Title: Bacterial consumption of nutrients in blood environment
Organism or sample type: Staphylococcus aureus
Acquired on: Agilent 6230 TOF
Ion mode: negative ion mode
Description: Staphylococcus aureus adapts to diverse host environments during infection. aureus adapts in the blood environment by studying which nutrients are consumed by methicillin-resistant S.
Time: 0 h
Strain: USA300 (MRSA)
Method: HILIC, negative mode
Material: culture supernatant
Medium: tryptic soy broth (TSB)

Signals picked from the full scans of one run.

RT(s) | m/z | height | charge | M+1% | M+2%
98 | 322.974 | 3.6e5 | 1 | 9 | 11
98 | 210.914 | 3.4e5 | - | - | -
98 | 135.893 | 7.5e4 | - | - | -
98 | 508.113 | 7.1e4 | - | - | -
99 | 78.959 | 8.2e4 | - | - | -
99 | 412.881 | 6.0e4 | - | - | -
100 | 194.945 | 7.5e5 | - | - | -
100 | 132.945 | 7.0e5 | - | - | -
100 | 292.922 | 5.5e5 | - | - | -
100 | 557.132 | 3.1e5 | 1 | 24 | 12
100 | 134.939 | 2.9e5 | - | - | -
100 | 357.008 | 2.4e5 | 1 | 14 | -
100 | 412.087 | 8.1e4 | - | - | -
100 | 261.064 | 7.2e4 | - | - | -
101 | 355.054 | 7.9e5 | 1 | 13 | -
101 | 341.039 | 5.9e5 | 1 | 12 | -
101 | 61.988 | 3.4e5 | - | - | -
101 | 453.031 | 1.6e5 | - | - | -
101 | 439.016 | 1.2e5 | - | - | -
101 | 279.038 | 1.2e5 | 1 | 12 | 37
101 | 263.015 | 8.0e4 | - | - | -
101 | 396.115 | 7.3e4 | - | - | -
101 | 440.140 | 7.2e4 | - | - | -
102 | 371.022 | 1.5e5 | 1 | 17 | -
102 | 453.095 | 9.8e4 | - | - | -
102 | 686.175 | 8.0e4 | 1 | 31 | 12
102 | 484.098 | 7.6e4 | - | - | -
102 | 459.155 | 6.4e4 | - | - | -
102 | 467.115 | 6.3e4 | - | - | -
103 | 134.891 | 7.5e5 | - | - | -
103 | 136.888 | 2.6e5 | - | - | -
103 | 477.210 | 7.3e4 | - | - | -
104 | 501.147 | 2.9e5 | 1 | 24 | -
104 | 313.017 | 1.8e5 | - | - | -
104 | 487.131 | 1.8e5 | 1 | 23 | -
104 | 515.162 | 1.1e5 | 1 | 26 | -
105 | 243.061 | 1.3e6 | 1 | 12 | 2
105 | 257.077 | 1.0e6 | - | - | -
105 | 955.972 | 9.6e5 | - | - | -
105 | 957.969 | 3.3e5 | 1 | 21 | -
105 | 165.039 | 2.1e5 | 1 | 7 | -
105 | 378.143 | 1.6e5 | - | - | -
105 | 588.198 | 1.1e5 | 1 | 30 | -
105 | 267.073 | 9.0e4 | 1 | 13 | 36
105 | 463.195 | 6.8e4 | 1 | 43 | -
105 | 572.220 | 6.8e4 | - | - | -
105 | 586.235 | 6.4e4 | 1 | 30 | -
105 | 231.097 | 6.0e4 | - | - | -
106 | 291.097 | 9.2e4 | - | - | -
106 | 345.102 | 7.3e4 | - | - | -
106 | 386.117 | 5.9e4 | - | - | -
107 | 80.974 | 6.7e6 | 1 | 1 | 35
107 | 235.048 | 2.2e6 | 1 | 11 | 36
107 | 134.865 | 1.7e6 | - | - | -
107 | 170.832 | 8.9e5 | - | - | -
107 | 364.127 | 8.6e5 | 1 | 25 | 40
107 | 399.151 | 8.4e5 | 1 | 21 | -
107 | 379.135 | 7.2e5 | 1 | 22 | -
107 | 168.835 | 5.7e5 | - | - | -
107 | 334.116 | 3.3e5 | 1 | 20 | 39
107 | 359.118 | 2.6e5 | 1 | 19 | -
107 | 197.806 | 1.8e5 | - | - | -
107 | 195.809 | 1.4e5 | - | - | -
107 | 169.833 | 1.2e5 | - | - | -
107 | 528.230 | 1.2e5 | 1 | 30 | -
107 | 171.831 | 1.1e5 | - | - | -
107 | 92.927 | 1.1e5 | - | - | -
107 | 320.100 | 1.0e5 | - | - | -
107 | 199.803 | 9.2e4 | - | - | -
107 | 253.058 | 9.0e4 | - | - | -
107 | 167.835 | 8.6e4 | - | - | -
107 | 498.221 | 7.5e4 | - | - | -
107 | 94.924 | 7.3e4 | - | - | -
107 | 602.210 | 6.0e4 | 1 | 36 | -
108 | 132.867 | 1.5e6 | - | - | -
108 | 179.055 | 1.5e6 | 1 | 7 | 1
108 | 199.071 | 1.1e6 | 1 | 9 | -
108 | 136.863 | 6.4e5 | - | - | -
108 | 215.032 | 2.8e5 | 1 | 8 | 36
108 | 279.147 | 2.7e5 | - | - | -
108 | 956.974 | 1.9e5 | - | - | -
108 | 328.149 | 9.5e4 | - | - | -
108 | 138.859 | 8.0e4 | - | - | -
109 | 257.032 | 1.9e5 | - | - | -
109 | 554.165 | 7.9e4 | 1 | 44 | -
110 | 402.994 | 1.1e6 | - | - | -
110 | 225.006 | 6.2e5 | 1 | 10 | -
110 | 297.048 | 5.1e5 | 1 | 10 | -
110 | 305.018 | 2.9e5 | - | - | -
110 | 322.983 | 1.9e5 | - | - | -
110 | 634.175 | 1.9e5 | - | - | -
110 | 549.087 | 1.4e5 | 1 | 23 | -
110 | 500.971 | 1.4e5 | - | - | -
110 | 813.255 | 1.3e5 | 1 | 36 | -
110 | 563.101 | 8.8e4 | - | - | -
110 | 900.287 | 7.3e4 | 1 | 37 | -
110 | 535.109 | 6.2e4 | - | - | -
110 | 486.086 | 5.9e4 | - | - | -
110 | 1080.355 | 5.9e4 | - | - | -
111 | 395.025 | 3.0e5 | - | - | -
111 | 341.038 | 1.8e5 | 1 | 13 | -
111 | 263.016 | 6.3e4 | - | - | -
111 | 484.098 | 6.1e4 | - | - | -
112 | 277.032 | 6.3e5 | 1 | 8 | -
112 | 426.124 | 3.0e5 | - | - | -
112 | 524.102 | 1.5e5 | - | - | -
112 | 774.330 | 1.0e5 | 1 | 44 | 14
113 | 144.922 | 2.9e5 | 1 | 13 | -
113 | 872.307 | 2.5e5 | 1 | 43 | 14
113 | 307.006 | 2.3e5 | 1 | 8 | 9
113 | 375.009 | 8.1e4 | - | - | -
116 | 327.059 | 6.5e5 | 1 | 11 | 3
116 | 425.036 | 5.1e5 | - | - | -
116 | 112.936 | 3.4e5 | - | - | -
116 | 229.081 | 1.1e5 | 1 | 11 | -
116 | 412.105 | 7.9e4 | - | - | -
117 | 293.021 | 4.1e5 | - | - | -
117 | 196.893 | 8.4e4 | - | - | -
118 | 551.175 | 1.7e6 | 1 | 26 | 6
118 | 453.197 | 1.5e5 | 1 | 24 | 6
118 | 700.172 | 8.8e4 | 1 | 30 | -
118 | 907.404 | 5.9e4 | 1 | 52 | 16
119 | 649.152 | 2.9e5 | 1 | 24 | 7
119 | 210.913 | 1.7e5 | 1 | 2 | -
119 | 769.110 | 1.3e5 | 1 | 26 | 8
122 | 313.043 | 4.2e5 | 1 | 12 | 3
122 | 867.087 | 7.9e4 | 1 | 24 | 10
123 | 411.020 | 5.9e5 | 1 | 10 | 3
125 | 508.997 | 7.1e4 | 1 | 11 | -
132 | 421.004 | 1.3e5 | 1 | 12 | 4
134 | 510.858 | 1.9e5 | - | - | -
134 | 452.105 | 1.0e5 | - | - | -
134 | 512.823 | 9.6e4 | 1 | 8 | 10
134 | 610.799 | 8.3e4 | - | - | -
137 | 592.237 | 1.3e5 | 1 | 28 | 7
137 | 690.214 | 1.0e5 | 1 | 26 | 9
141 | 591.146 | 1.4e5 | 1 | 22 | 7
143 | 493.169 | 2.0e5 | 1 | 23 | 5
144 | 488.876 | 1.3e5 | - | - | -
146 | 292.922 | 9.2e6 | 1 | 1 | 3
146 | 390.899 | 1.1e6 | 1 | 1 | 4
146 | 917.401 | 6.1e4 | 1 | 48 | -
147 | 819.424 | 6.3e4 | 1 | 47 | 16
150 | 412.881 | 2.5e5 | 1 | 1 | -
151 | 753.234 | 2.0e5 | 1 | 35 | 9
151 | 728.793 | 8.1e4 | 1 | 6 | 6
151 | 505.143 | 7.9e4 | 1 | 22 | 7
153 | 630.817 | 1.2e5 | - | - | -
154 | 314.904 | 7.4e4 | - | - | -
155 | 194.945 | 5.7e6 | 1 | 0 | 2
155 | 277.032 | 3.2e6 | 1 | 8 | 2
155 | 225.060 | 2.6e5 | 1 | 10 | -
155 | 78.959 | 2.5e5 | - | - | -
155 | 176.934 | 1.4e5 | - | - | -
155 | 414.091 | 9.3e4 | 1 | 17 | 6
155 | 396.991 | 7.5e4 | 1 | 8 | 6
155 | 532.840 | 6.8e4 | - | - | -
158 | 96.969 | 1.1e6 | - | - | -
158 | 340.054 | 2.1e5 | 1 | 13 | 4
158 | 438.031 | 1.7e5 | - | - | -
158 | 638.207 | 1.0e5 | 1 | 34 | 9
159 | 215.031 | 8.0e5 | 1 | 7 | 34
159 | 614.206 | 2.1e5 | 1 | 27 | 7
159 | 685.244 | 9.4e4 | 1 | 31 | 10
161 | 354.069 | 7.0e5 | 1 | 13 | 3
161 | 452.047 | 5.0e5 | 1 | 14 | 4
161 | 483.112 | 1.8e5 | 1 | 19 | 13
161 | 307.007 | 8.0e4 | 1 | 8 | -
161 | 400.075 | 6.9e4 | 1 | 18 | -
161 | 209.029 | 6.7e4 | 1 | 9 | -
162 | 196.893 | 1.3e5 | - | - | -
165 | 132.934 | 2.8e5 | - | - | -
166 | 693.249 | 1.6e5 | 1 | 33 | 11
166 | 134.938 | 8.9e4 | - | - | -
167 | 425.108 | 8.9e4 | - | - | -
168 | 142.974 | 5.4e5 | 1 | 2 | -
168 | 132.867 | 1.1e5 | - | - | -
170 | 191.018 | 4.8e5 | - | - | -
170 | 112.936 | 4.0e5 | - | - | -
170 | 134.864 | 1.1e5 | - | - | -
170 | 210.960 | 9.3e4 | - | - | -
170 | 982.990 | 7.6e4 | - | - | -
171 | 135.970 | 3.9e5 | - | - | -
171 | 292.069 | 1.5e5 | - | - | -
171 | 256.092 | 1.4e5 | 1 | 13 | -
171 | 239.981 | 7.5e4 | - | - | -
171 | 238.986 | 7.4e4 | - | - | -
171 | 294.067 | 6.2e4 | - | - | -
174 | 145.922 | 6.3e4 | - | - | -
177 | 144.922 | 4.7e5 | - | - | -
177 | 667.233 | 7.5e4 | 1 | 30 | 11
179 | 217.043 | 2.2e5 | 1 | 7 | 27
180 | 80.974 | 2.9e6 | 1 | 1 | -
180 | 569.256 | 8.1e4 | 1 | 32 | -
183 | 442.016 | 1.2e5 | 1 | 15 | 4
185 | 344.040 | 1.3e5 | 1 | 15 | -
186 | 82.972 | 9.2e5 | - | - | -
192 | 237.983 | 7.0e5 | - | - | -
192 | 61.988 | 4.1e5 | - | - | -
192 | 411.106 | 6.5e4 | 1 | 21 | -
